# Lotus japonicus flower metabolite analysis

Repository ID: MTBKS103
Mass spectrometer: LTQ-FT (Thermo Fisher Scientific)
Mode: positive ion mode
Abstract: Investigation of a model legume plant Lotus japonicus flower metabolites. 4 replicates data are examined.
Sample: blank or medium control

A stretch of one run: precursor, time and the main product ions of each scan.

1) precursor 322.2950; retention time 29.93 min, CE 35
strong (>30%): 274.9919 276.0455 277.0243 280.0233 280.9685 305.1088
medium (5-30%): 149.0928 159.1557 187.1091 190.1981 190.9572 191.9893 208.7653 249.1136 259.0865 266.2447 267.2255 278.1663 278.9854 282.0974 284.9240 303.0823

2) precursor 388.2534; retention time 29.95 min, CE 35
strong (>30%): 371.1941
medium (5-30%): 372.1610

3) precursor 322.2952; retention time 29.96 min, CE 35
strong (>30%): 249.0262 259.1665 266.2778 275.1975 276.3167 277.1389 280.0671 280.9379 281.9398 303.1711 304.2967 305.1031
medium (5-30%): 148.9501 156.1763 191.0438 209.1280 239.8505 252.0992 261.3228 269.1675 287.3064 297.8568

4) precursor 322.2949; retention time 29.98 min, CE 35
strong (>30%): 274.9544 276.1221 277.0567 279.9081 280.8411 302.9984
medium (5-30%): 130.0107 156.0965 191.1256 239.7318 249.0245 261.3226 269.2173 278.0198 279.2455 281.9657 286.9544 298.9344 299.9990 304.1008 305.0045 306.9993

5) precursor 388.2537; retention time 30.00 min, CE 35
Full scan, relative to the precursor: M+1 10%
strong (>30%): 371.1351
medium (5-30%): 372.1885

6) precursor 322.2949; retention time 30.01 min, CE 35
strong (>30%): 274.9928 276.3191 277.0163 279.9990 280.8914 303.0529 304.2590 305.2219
medium (5-30%): 116.1035 148.9830 156.1826 191.1230 196.0131 249.2265 251.2255 260.9219 265.1773 278.2466 278.9851 282.1429 309.7853 311.1783

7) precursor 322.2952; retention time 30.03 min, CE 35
strong (>30%): 248.9837 274.7474 275.9352 277.0063 279.9787 281.0438 281.9633 303.2096 304.1082 305.1901
medium (5-30%): 149.1226 150.0326 190.9610 241.1844 250.9065 263.1690 266.2689 267.3322 269.0782 286.9550 293.8889 299.8847

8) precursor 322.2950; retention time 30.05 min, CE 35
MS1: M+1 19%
strong (>30%): 249.1928 269.1942 275.0431 276.1873 277.1573 280.1401 281.8782 303.1834 304.0605 305.0833
medium (5-30%): 149.0743 190.8297 209.0340 232.9626 254.9987 262.7138 265.1765 278.1729 280.9336 285.3107 287.0871 294.8522

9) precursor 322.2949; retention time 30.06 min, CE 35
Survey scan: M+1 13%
strong (>30%): 249.0527 274.9952 276.0608 277.0008 280.0226 281.0250 282.0872 303.0473 305.1260
medium (5-30%): 149.1861 155.9321 193.1042 208.9922 250.0691 259.1255 262.9789 266.9217 293.0909 294.9074 296.0291 298.9325 304.0909

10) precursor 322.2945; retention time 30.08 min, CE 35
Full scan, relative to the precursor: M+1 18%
strong (>30%): 274.9189 275.9061 277.0685 279.9601 280.9769 282.0344 305.1069
medium (5-30%): 130.1697 149.1821 156.0977 193.2380 208.8917 249.1702 250.2903 252.9456 266.2551 278.1777 279.0157 287.2287 298.6779 303.2141 304.1533

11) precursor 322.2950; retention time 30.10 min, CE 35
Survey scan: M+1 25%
strong (>30%): 274.9788 276.2428 277.0658 280.0543 280.9593 281.9420 303.2048
medium (5-30%): 149.0411 160.1479 176.2014 190.9339 191.9138 233.2441 235.0375 254.8999 257.2051 259.0204 287.1729 294.8646 304.1088 305.1296 309.1382

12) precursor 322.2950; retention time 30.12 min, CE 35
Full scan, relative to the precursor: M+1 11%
strong (>30%): 274.9685 276.0326 277.1413 279.9241 280.8760 282.0087 287.0759 303.2208 305.3026
medium (5-30%): 149.1817 190.9485 209.1699 221.0335 249.2039 250.2957 259.1812 266.2090 285.3259 293.2345 297.9163 298.8154 304.1453

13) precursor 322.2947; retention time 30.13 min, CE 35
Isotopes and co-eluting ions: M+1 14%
strong (>30%): 249.0874 274.9266 276.0159 277.0060 280.0543 281.0505 303.1723 304.0658 305.1479
medium (5-30%): 149.0389 156.1348 193.1396 208.9740 250.2501 255.0462 266.1186 277.9625 282.1465 287.1830 292.7470 297.8490 299.7495

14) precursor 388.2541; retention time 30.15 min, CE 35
strong (>30%): 371.1653
medium (5-30%): 372.1810

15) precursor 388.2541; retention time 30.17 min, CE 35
strong (>30%): 371.1840
medium (5-30%): 372.1853

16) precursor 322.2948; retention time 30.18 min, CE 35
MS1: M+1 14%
strong (>30%): 249.0011 275.1171 275.9933 277.0124 280.0327 280.9128 303.1219 305.1392
medium (5-30%): 148.9718 191.0284 209.1945 220.9549 259.1719 266.2054 269.1783 278.0406 279.0776 282.0029 285.2642 287.2310 294.8190 304.0701

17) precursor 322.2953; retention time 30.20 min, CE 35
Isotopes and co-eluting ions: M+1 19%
strong (>30%): 249.1980 275.0458 276.0148 277.0573 279.9771 280.9741 305.0567
medium (5-30%): 175.0276 177.2080 191.0573 205.0538 265.1944 266.1038 269.3196 278.0687 279.3328 281.9703 284.8055 297.7499 299.8579 303.1872 304.0724

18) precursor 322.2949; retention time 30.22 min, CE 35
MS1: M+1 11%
strong (>30%): 149.1529 275.1324 276.0474 277.0137 279.2477 280.2009 280.9208 282.0734 303.0658 304.1473 305.0795
medium (5-30%): 169.0882 209.1363 241.1639 247.1047 249.0664 250.1369 259.2318 262.9387 265.1967 269.1729 296.8580

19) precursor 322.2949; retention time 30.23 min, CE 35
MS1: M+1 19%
strong (>30%): 149.0118 274.9671 275.8924 277.0713 279.8936 281.0070 281.8687 303.0455 304.0566 305.0563
medium (5-30%): 156.1468 209.1874 248.8615 258.2230 259.1213 265.8762 269.3391 278.2946 286.8792 298.9083 306.0348 314.1908

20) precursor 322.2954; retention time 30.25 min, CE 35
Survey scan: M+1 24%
strong (>30%): 149.1304 249.0386 275.1096 275.9250 277.0272 279.9278 280.9330 303.1409 305.2085
medium (5-30%): 191.0479 193.0436 227.1638 250.1597 253.2877 263.2397 266.0765 269.2401 279.0018 282.1953 287.1597 296.6840 304.2815

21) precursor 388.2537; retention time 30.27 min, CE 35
strong (>30%): 371.2069
medium (5-30%): 372.2748

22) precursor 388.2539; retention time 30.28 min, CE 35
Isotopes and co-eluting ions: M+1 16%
strong (>30%): 371.1882
medium (5-30%): 372.1634

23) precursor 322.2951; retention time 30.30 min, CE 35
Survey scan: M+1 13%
strong (>30%): 149.0847 156.1438 249.1076 275.1450 277.0908 280.0181 280.8948 281.8709 302.9060 304.9496
medium (5-30%): 189.0699 191.2477 221.0580 253.9476 263.3291 269.1918 275.9997 278.0439 287.0722 297.9509 304.1135 308.3073

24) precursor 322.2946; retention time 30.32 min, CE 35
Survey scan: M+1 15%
strong (>30%): 249.0324 275.1981 276.1246 277.1503 279.9538 280.9490 282.1672 303.2316 305.0394
medium (5-30%): 130.1253 190.8996 221.1552 266.2372 267.2938 269.3036 278.1897 287.2578 294.8303 297.7449 298.7211 304.0032 309.9593

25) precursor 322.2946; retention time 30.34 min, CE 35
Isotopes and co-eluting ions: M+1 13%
strong (>30%): 275.0901 277.0768 279.9234 280.9186 281.8966 305.2189
medium (5-30%): 130.0246 209.1570 231.0313 249.0787 254.9378 263.0806 267.3264 269.2325 272.2072 275.9113 279.1710 287.1212 292.7025 301.1783 303.0870 308.2175

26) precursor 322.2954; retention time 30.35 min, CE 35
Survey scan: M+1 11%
strong (>30%): 249.1769 274.8869 275.8740 276.9422 279.9324 280.8682 282.0223 303.2091 305.1400
medium (5-30%): 130.0738 149.0735 156.1340 193.0170 208.9936 251.0991 259.1663 261.0719 269.3137 278.0540 279.0059 287.2939 304.2238

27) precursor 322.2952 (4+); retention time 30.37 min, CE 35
strong (>30%): 149.1251 190.7563 249.1894 274.9954 276.0562 277.1200 280.0384 281.0058 282.1467 298.8199 302.7069 304.1128 305.1679
medium (5-30%): 193.2207 208.9280 255.0317 262.9488 278.1992 285.0750 287.2371 303.3249 406.1461

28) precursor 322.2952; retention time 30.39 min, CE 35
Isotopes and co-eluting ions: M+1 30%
strong (>30%): 274.9958 276.0402 277.1690 279.8331 280.8894 303.0643 305.0135
medium (5-30%): 125.0161 149.0458 155.9685 191.0312 249.1121 263.1322 266.2112 269.1677 278.3405 282.0207 287.0280 294.1000 299.2507 304.0300 316.1888

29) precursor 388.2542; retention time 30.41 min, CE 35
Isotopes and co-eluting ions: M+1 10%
strong (>30%): 371.1697
medium (5-30%): 372.2039

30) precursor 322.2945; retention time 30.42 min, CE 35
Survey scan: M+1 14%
strong (>30%): 275.1176 276.0417 277.0900 279.8967 280.8541 303.0897
medium (5-30%): 149.0675 156.0982 171.0572 175.1664 209.0384 249.0389 265.0542 269.3291 278.2220 281.9282 285.7166 286.9985 292.8733 303.9734 305.0128 309.1700

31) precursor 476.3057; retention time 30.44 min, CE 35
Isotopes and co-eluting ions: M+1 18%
strong (>30%): 459.1819
medium (5-30%): 460.1414

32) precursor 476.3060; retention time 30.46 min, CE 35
strong (>30%): 459.1968
medium (5-30%): 460.1531

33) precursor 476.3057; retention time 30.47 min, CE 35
strong (>30%): 459.2069
medium (5-30%): 460.1989

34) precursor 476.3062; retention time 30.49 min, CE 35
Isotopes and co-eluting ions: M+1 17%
strong (>30%): 459.2063
medium (5-30%): 460.2508

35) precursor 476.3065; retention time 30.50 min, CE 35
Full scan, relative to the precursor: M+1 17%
strong (>30%): 459.1804
medium (5-30%): 460.2379

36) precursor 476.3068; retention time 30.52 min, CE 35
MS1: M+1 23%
strong (>30%): 459.1449
medium (5-30%): 460.2021

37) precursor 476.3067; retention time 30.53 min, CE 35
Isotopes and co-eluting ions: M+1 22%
strong (>30%): 459.1933
medium (5-30%): 460.2475

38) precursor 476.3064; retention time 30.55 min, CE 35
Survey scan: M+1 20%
strong (>30%): 459.1992
medium (5-30%): 460.1858

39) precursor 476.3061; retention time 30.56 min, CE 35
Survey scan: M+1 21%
strong (>30%): 459.1475
medium (5-30%): 460.1738

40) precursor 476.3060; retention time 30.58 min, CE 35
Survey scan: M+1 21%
strong (>30%): 459.1812
medium (5-30%): 460.2088

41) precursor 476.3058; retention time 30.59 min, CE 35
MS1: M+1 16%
strong (>30%): 459.2194
medium (5-30%): 460.1821

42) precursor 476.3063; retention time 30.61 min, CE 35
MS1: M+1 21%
strong (>30%): 459.1547
medium (5-30%): 460.2600

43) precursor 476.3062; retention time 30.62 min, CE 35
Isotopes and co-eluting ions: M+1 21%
strong (>30%): 459.1417
medium (5-30%): 460.1728

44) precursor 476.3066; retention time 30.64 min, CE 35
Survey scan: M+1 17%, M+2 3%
strong (>30%): 459.2071
medium (5-30%): 460.2828

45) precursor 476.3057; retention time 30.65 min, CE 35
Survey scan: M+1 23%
strong (>30%): 459.1685
medium (5-30%): 460.2287

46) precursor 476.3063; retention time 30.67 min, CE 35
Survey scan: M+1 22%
strong (>30%): 459.1178
medium (5-30%): 460.1629

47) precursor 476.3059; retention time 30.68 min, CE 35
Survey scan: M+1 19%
strong (>30%): 459.1882
medium (5-30%): 460.1570

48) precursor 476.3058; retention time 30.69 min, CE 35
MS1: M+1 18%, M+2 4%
strong (>30%): 459.1606
medium (5-30%): 460.1840

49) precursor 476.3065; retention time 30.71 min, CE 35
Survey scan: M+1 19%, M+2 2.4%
strong (>30%): 459.2235
medium (5-30%): 460.2165

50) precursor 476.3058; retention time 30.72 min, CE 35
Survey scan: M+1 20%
strong (>30%): 459.1517
medium (5-30%): 460.1596

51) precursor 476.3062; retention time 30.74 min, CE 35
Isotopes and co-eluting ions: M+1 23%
strong (>30%): 459.2155
medium (5-30%): 460.2800

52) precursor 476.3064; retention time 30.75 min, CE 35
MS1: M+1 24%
strong (>30%): 459.2000
medium (5-30%): 460.2842

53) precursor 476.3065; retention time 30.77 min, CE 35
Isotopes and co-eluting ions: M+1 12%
strong (>30%): 459.2365
medium (5-30%): 460.2717

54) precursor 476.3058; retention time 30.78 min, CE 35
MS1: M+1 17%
strong (>30%): 459.1553
medium (5-30%): 460.1789

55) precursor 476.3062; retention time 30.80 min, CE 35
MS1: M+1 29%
strong (>30%): 459.1480
medium (5-30%): 460.2601

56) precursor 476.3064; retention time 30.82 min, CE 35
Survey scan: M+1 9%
strong (>30%): 459.2179
medium (5-30%): 460.2301

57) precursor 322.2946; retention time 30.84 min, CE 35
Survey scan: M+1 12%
strong (>30%): 274.9749 276.0755 277.0959 279.8694 280.9988 303.3780 305.2390
medium (5-30%): 125.0054 149.1316 150.1208 155.9825 190.9127 212.9546 235.2224 249.1112 259.1555 278.1525 282.0367 287.1094 290.7121 298.6794 304.1433

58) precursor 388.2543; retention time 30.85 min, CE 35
strong (>30%): 371.1975
medium (5-30%): 372.2133

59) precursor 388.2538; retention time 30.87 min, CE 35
strong (>30%): 371.1888
medium (5-30%): 372.2744

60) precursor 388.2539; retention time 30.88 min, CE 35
strong (>30%): 371.2061
medium (5-30%): 372.1651
